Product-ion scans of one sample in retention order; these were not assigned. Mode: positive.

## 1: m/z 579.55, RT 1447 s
m/z 239.059, 100 / 267.220, 24 / 266.137, 10 / 253.290, 9 / 295.237, 8 / 193.229, 8 / 221.032, 7 / 164.813, 6 / 167.013, 4 / 207.188, 4 / 314.377, 4

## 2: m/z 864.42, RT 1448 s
m/z 339.390, 100 / 565.286, 96 / 603.538, 87 / 621.452, 56 / 847.540, 17 / 829.561, 14 / 341.418, 7 / 491.357, 6 / 583.468, 4 / 563.437, 4 / 611.363, 4 / 357.306, 4 / 581.478, 3

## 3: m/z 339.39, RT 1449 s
m/z 265.290, 100 / 247.265, 52 / 135.022, 40 / 111.044, 15 / 149.086, 15 / 120.921, 14 / 94.967, 10 / 107.084, 9 / 109.067, 8 / 283.201, 7 / 122.972, 6 / 125.063, 6 / 151.066, 5 / 185.072, 5 / 191.159, 5 / 97.072, 5 / 129.140, 4 / 155.120, 4 / 165.060, 4 / 227.248, 4 / 139.120, 4 / 180.956, 4 / 152.920, 3

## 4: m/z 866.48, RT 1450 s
m/z 339.307, 100 / 567.392, 97 / 605.546, 92 / 341.413, 90 / 565.327, 73 / 621.534, 23 / 603.583, 21 / 566.477, 20 / 623.600, 15 / 604.592, 14 / 622.673, 13 / 849.513, 11 / 831.597, 10 / 583.428, 8 / 493.256, 8 / 611.427, 7 / 847.476, 6 / 357.126, 5 / 848.480, 5 / 265.226, 4 / 830.576, 4 / 829.501, 4

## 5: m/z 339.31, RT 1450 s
m/z 265.324, 100 / 247.206, 46 / 134.994, 21 / 149.150, 19 / 121.005, 12 / 151.148, 12 / 177.100, 11 / 95.055, 10 / 108.988, 9 / 283.161, 8 / 163.062, 8 / 97.066, 5 / 165.153, 5 / 122.902, 5 / 110.949, 4 / 205.216, 4 / 137.103, 3 / 153.170, 3

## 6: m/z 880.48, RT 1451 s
m/z 353.302, 100 / 619.607, 87 / 341.339, 75 / 567.418, 66 / 579.350, 63 / 565.354, 57 / 617.602, 57 / 339.302, 44 / 635.493, 40 / 618.711, 38 / 566.529, 30 / 845.374, 20 / 636.622, 19 / 580.433, 14 / 843.581, 14 / 355.439, 14 / 637.632, 12 / 354.363, 11 / 844.516, 10 / 340.345, 10 / 863.388, 9 / 861.423, 9 / 862.448, 7 / 493.318, 6 / 371.346, 5 / 581.379, 5 / 356.435, 4 / 337.384, 4 / 583.343, 4 / 491.307, 3 / 279.216, 3 / 644.238, 3

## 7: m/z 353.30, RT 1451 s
m/z 279.328, 100 / 261.250, 95 / 135.010, 38 / 149.129, 34 / 121.048, 29 / 335.318, 21 / 109.074, 20 / 163.093, 20 / 177.191, 16 / 153.043, 13 / 111.118, 13 / 107.025, 12 / 181.223, 9 / 125.071, 8 / 165.133, 8 / 139.016, 8 / 262.308, 8 / 191.146, 7 / 205.214, 6 / 167.096, 6 / 171.155, 6 / 317.295, 5 / 213.090, 5 / 297.303, 4 / 109.959, 4 / 198.944, 4 / 183.122, 4 / 105.035, 4 / 215.116, 3 / 280.289, 3 / 160.978, 3

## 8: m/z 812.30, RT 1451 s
m/z 551.567, 100 / 313.236, 92 / 539.298, 84 / 465.288, 10 / 569.048, 6 / 777.337, 6

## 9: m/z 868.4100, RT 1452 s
m/z 567.384, 100 / 341.329, 95 / 339.324, 73 / 605.577, 73 / 565.304, 38 / 606.587, 31 / 568.401, 24 / 342.342, 21 / 623.494, 20 / 340.385, 19 / 566.412, 18 / 849.431, 13 / 831.467, 11 / 493.196, 10 / 583.327, 9 / 624.606, 8 / 569.458, 8 / 607.638, 7 / 850.482, 6 / 357.207, 5 / 611.371, 5 / 832.420, 4 / 643.625, 4 / 622.681, 4 / 494.186, 3 / 584.304, 3

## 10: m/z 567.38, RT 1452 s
m/z 341.319, 100 / 267.166, 24 / 265.108, 18 / 342.287, 14 / 190.873, 11 / 340.318, 10 / 383.395, 7 / 549.298, 6 / 268.271, 6 / 339.283, 4

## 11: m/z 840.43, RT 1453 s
m/z 579.511, 100 / 341.315, 63 / 539.262, 52 / 313.235, 47 / 567.269, 41 / 583.326, 15 / 577.586, 8 / 584.312, 7 / 465.294, 7 / 805.469, 6 / 339.372, 5 / 645.219, 5 / 597.047, 4 / 565.291, 4 / 493.302, 4 / 595.409, 4 / 311.388, 3

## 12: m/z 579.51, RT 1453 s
m/z 239.122, 100 / 267.320, 42 / 341.371, 17 / 165.160, 15 / 257.249, 6 / 179.202, 6 / 324.921, 4 / 314.318, 4

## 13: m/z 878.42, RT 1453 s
m/z 617.603, 100 / 565.291, 75 / 635.516, 59 / 579.246, 57 / 339.378, 54 / 353.428, 52 / 843.618, 23 / 577.612, 22 / 355.318, 15 / 861.625, 11 / 859.508, 9 / 603.582, 8 / 860.902, 7 / 634.728, 6 / 337.285, 5 / 371.222, 5 / 583.460, 5 / 491.417, 5 / 615.511, 4 / 842.870, 4 / 605.611, 3 / 265.254, 3 / 604.637, 3 / 623.458, 3 / 357.379, 3

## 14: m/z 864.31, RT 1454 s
m/z 565.370, 100 / 339.291, 98 / 603.581, 87 / 621.483, 56 / 847.589, 16 / 829.589, 13 / 846.927, 4 / 567.366, 4 / 357.264, 4 / 491.335, 4

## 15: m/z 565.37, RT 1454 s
m/z 339.264, 100 / 265.149, 62 / 247.290, 42 / 191.003, 15 / 283.214, 11 / 381.386, 8 / 373.368, 4 / 263.180, 4 / 547.386, 4 / 163.092, 4 / 437.358, 3 / 423.340, 3

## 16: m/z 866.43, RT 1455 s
m/z 339.309, 100 / 565.368, 88 / 341.366, 65 / 605.597, 60 / 567.359, 58 / 603.524, 39 / 621.512, 32 / 566.472, 25 / 604.554, 20 / 340.327, 19 / 622.564, 17 / 623.548, 15 / 847.401, 9 / 849.473, 9 / 583.441, 8 / 829.524, 8 / 848.414, 6 / 357.218, 6 / 493.283, 5 / 831.621, 5 / 491.235, 4 / 830.578, 4 / 611.474, 4 / 265.274, 3

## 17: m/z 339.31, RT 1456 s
m/z 265.224, 100 / 247.308, 63 / 135.063, 27 / 121.072, 21 / 109.011, 15 / 149.103, 14 / 94.968, 11 / 177.109, 10 / 151.138, 10 / 165.090, 9 / 163.164, 8 / 111.039, 8 / 191.156, 7 / 97.003, 6 / 92.986, 6 / 266.321, 6 / 125.020, 6 / 123.048, 5 / 209.196, 5 / 137.112, 4 / 283.019, 4 / 185.241, 4 / 107.102, 4 / 139.088, 4 / 195.219, 4 / 167.155, 3

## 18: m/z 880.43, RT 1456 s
m/z 353.398, 100 / 619.587, 97 / 567.327, 79 / 341.393, 70 / 579.347, 69 / 617.576, 58 / 565.329, 56 / 635.486, 49 / 339.300, 47 / 618.561, 33 / 566.346, 25 / 636.568, 23 / 355.356, 21 / 845.439, 19 / 843.517, 18 / 580.342, 13 / 861.351, 13 / 862.620, 11 / 637.613, 10 / 354.417, 10 / 863.582, 8 / 844.563, 8 / 493.325, 6 / 279.306, 6 / 356.383, 5 / 581.311, 4 / 337.341, 4 / 643.084, 4 / 652.280, 4 / 491.302, 4 / 597.210, 4 / 583.441, 3 / 644.192, 3 / 371.191, 3

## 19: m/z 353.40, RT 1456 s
m/z 279.284, 100 / 261.310, 76 / 134.959, 35 / 109.017, 24 / 120.948, 24 / 148.921, 21 / 163.052, 19 / 179.217, 15 / 181.125, 11 / 177.222, 11 / 137.142, 10 / 122.993, 10 / 219.023, 9 / 209.217, 9 / 111.043, 8 / 164.129, 7 / 143.176, 7 / 213.015, 7 / 107.030, 6 / 205.249, 5 / 215.111, 5 / 297.297, 5 / 171.152, 4 / 96.993, 4 / 125.045, 4 / 223.266, 4 / 153.048, 4 / 150.901, 3 / 326.274, 3

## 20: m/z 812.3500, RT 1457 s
m/z 551.485, 100 / 313.236, 96 / 539.282, 94 / 465.320, 9 / 569.202, 6 / 777.415, 6 / 331.052, 4 / 341.323, 3

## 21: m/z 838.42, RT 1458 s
m/z 583.354, 100 / 643.184, 16 / 577.547, 15 / 539.389, 10 / 341.355, 8 / 567.348, 8 / 339.313, 7 / 313.294, 7 / 565.274, 6 / 595.490, 5 / 311.369, 5 / 537.264, 3 / 644.226, 3

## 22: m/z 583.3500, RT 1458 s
m/z 329.062, 100 / 271.033, 66 / 288.893, 35 / 301.271, 19 / 327.108, 14 / 199.088, 5 / 240.957, 5 / 286.998, 5 / 228.896, 4 / 252.903, 3

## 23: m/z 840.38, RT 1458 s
m/z 579.587, 100 / 341.273, 77 / 583.335, 67 / 539.232, 66 / 313.227, 62 / 567.344, 48 / 584.274, 23 / 577.538, 20 / 578.690, 16 / 339.396, 15 / 595.425, 12 / 565.360, 12 / 311.353, 9 / 465.257, 8 / 596.583, 8 / 537.342, 8 / 585.355, 7 / 566.423, 7 / 540.300, 6 / 805.624, 6 / 342.270, 5 / 821.321, 5 / 568.348, 5 / 645.230, 4 / 493.384, 4 / 314.271, 4

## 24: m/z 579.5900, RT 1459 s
m/z 239.148, 100 / 165.101, 30 / 341.420, 27 / 249.110, 24 / 237.056, 22 / 313.327, 20 / 265.318, 12 / 193.223, 12 / 321.802, 6 / 207.245, 5

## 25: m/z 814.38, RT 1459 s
m/z 313.273, 100 / 539.289, 74 / 551.508, 63 / 552.520, 41 / 540.286, 33 / 314.316, 28 / 465.232, 7 / 569.124, 7 / 541.286, 7 / 553.602, 6 / 777.455, 5 / 570.038, 4 / 331.238, 4 / 568.478, 3 / 778.445, 3

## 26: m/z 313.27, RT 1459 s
m/z 257.200, 100 / 109.015, 61 / 95.029, 54 / 122.987, 52 / 258.294, 28 / 238.997, 27 / 137.118, 26 / 97.047, 23 / 151.034, 13 / 111.043, 10 / 165.088, 9 / 103.064, 9 / 221.222, 9 / 124.987, 8 / 124.075, 8 / 240.222, 7 / 117.009, 7 / 131.094, 7 / 187.167, 6 / 181.130, 5 / 138.123, 5 / 200.989, 5 / 173.103, 4 / 144.954, 4 / 134.881, 4 / 88.933, 4 / 158.989, 3

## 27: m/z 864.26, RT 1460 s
m/z 339.319, 100 / 565.258, 84 / 603.613, 69 / 621.623, 50 / 829.551, 15 / 847.644, 11 / 341.329, 7 / 357.318, 5 / 583.334, 4 / 491.176, 4 / 567.425, 4 / 847.033, 4 / 265.325, 3

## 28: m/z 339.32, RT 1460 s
m/z 265.310, 100 / 247.275, 57 / 121.106, 24 / 109.062, 21 / 149.021, 19 / 95.053, 16 / 163.133, 15 / 135.100, 14 / 177.050, 12 / 110.929, 12 / 106.926, 8 / 165.116, 8 / 321.661, 8 / 122.993, 8 / 137.044, 6 / 205.227, 6 / 198.980, 6 / 150.987, 6 / 124.862, 5 / 92.896, 5 / 96.984, 5 / 157.042, 5 / 283.185, 5 / 181.041, 4 / 191.165, 4 / 223.126, 3 / 237.185, 3

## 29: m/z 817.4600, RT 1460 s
m/z 591.559, 100 / 579.282, 25 / 592.543, 13 / 353.351, 6 / 561.426, 4

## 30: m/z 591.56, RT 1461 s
m/z 335.388, 100 / 313.351, 81 / 336.322, 11 / 279.260, 8 / 314.326, 8

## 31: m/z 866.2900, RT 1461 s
m/z 339.302, 100 / 565.313, 79 / 603.583, 48 / 567.318, 39 / 341.361, 38 / 605.619, 37 / 621.544, 37 / 566.353, 21 / 604.589, 20 / 622.566, 13 / 847.390, 13 / 623.543, 8 / 583.275, 7 / 829.434, 6 / 849.520, 6 / 848.531, 6 / 491.156, 5 / 357.200, 4 / 611.419, 4 / 493.184, 4 / 830.509, 4 / 831.553, 3 / 265.232, 3

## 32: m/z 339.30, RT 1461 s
m/z 265.257, 100 / 247.287, 54 / 135.045, 24 / 149.121, 22 / 121.084, 18 / 108.995, 10 / 94.989, 9 / 283.223, 9 / 110.919, 9 / 97.030, 9 / 163.158, 8 / 266.205, 7 / 123.022, 7 / 106.962, 7 / 151.059, 5 / 321.307, 5 / 191.144, 5 / 195.082, 4 / 171.097, 3

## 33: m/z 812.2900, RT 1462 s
m/z 551.520, 100 / 313.260, 97 / 539.282, 95 / 465.214, 8 / 568.876, 7 / 777.422, 5 / 331.126, 5

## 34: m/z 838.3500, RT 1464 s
m/z 583.295, 100 / 577.687, 25 / 539.319, 13 / 313.249, 13 / 339.340, 12 / 567.326, 12 / 341.410, 11 / 565.386, 8 / 595.502, 7 / 311.337, 6 / 643.150, 5 / 537.497, 4 / 821.556, 4

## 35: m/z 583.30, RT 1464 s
m/z 329.083, 100 / 271.011, 65 / 301.251, 19 / 327.064, 18 / 289.134, 15 / 287.130, 13 / 198.926, 8 / 345.116, 7 / 527.303, 3

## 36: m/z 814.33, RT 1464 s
m/z 313.290, 100 / 539.311, 84 / 551.536, 71 / 552.530, 41 / 540.298, 31 / 314.283, 26 / 568.967, 13 / 465.195, 8 / 541.326, 6 / 553.636, 6 / 777.442, 5 / 570.074, 4 / 331.190, 4 / 341.329, 3 / 778.410, 3

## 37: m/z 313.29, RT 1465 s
m/z 257.263, 100 / 108.937, 50 / 94.987, 43 / 123.011, 29 / 239.091, 29 / 258.294, 23 / 97.000, 17 / 136.997, 15 / 151.103, 13 / 125.063, 8 / 165.114, 8 / 110.981, 7 / 102.985, 7 / 201.174, 6 / 221.254, 6 / 187.042, 6 / 88.939, 6 / 110.009, 4 / 117.050, 4 / 173.108, 4 / 95.872, 4

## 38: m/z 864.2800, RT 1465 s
m/z 565.299, 100 / 339.321, 94 / 603.588, 92 / 621.679, 43 / 583.391, 28 / 609.386, 21 / 611.319, 20 / 847.646, 13 / 601.727, 12 / 619.550, 11 / 829.459, 10 / 845.609, 10 / 620.945, 8 / 581.359, 8 / 846.729, 8 / 849.181, 5 / 529.469, 4 / 337.251, 4 / 563.312, 4 / 357.328, 4 / 567.410, 4 / 817.587, 3 / 566.226, 3

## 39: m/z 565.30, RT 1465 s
m/z 339.398, 100 / 265.146, 65 / 247.194, 49 / 191.064, 12 / 473.159, 9 / 455.431, 9 / 423.432, 7 / 355.254, 5 / 227.120, 5 / 381.367, 5 / 179.230, 4 / 261.310, 3 / 493.149, 3 / 367.321, 3

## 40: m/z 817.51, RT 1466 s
m/z 591.499, 100 / 579.292, 24 / 592.553, 24 / 353.266, 5 / 580.351, 4 / 561.359, 3

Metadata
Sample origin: Prochlorococcus marinus
Instrument: LTQ XL
Preparation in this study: Total lipid extract of culture; LTQ XL mass spectrometry, positive ion mode.
Strain: MIT 9215
Method: LTQ XL, positive mode
Extract: total lipid extract
Material: culture cells
Data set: Prochlorococcus marinus str. MIT 9215 TLE positive mode
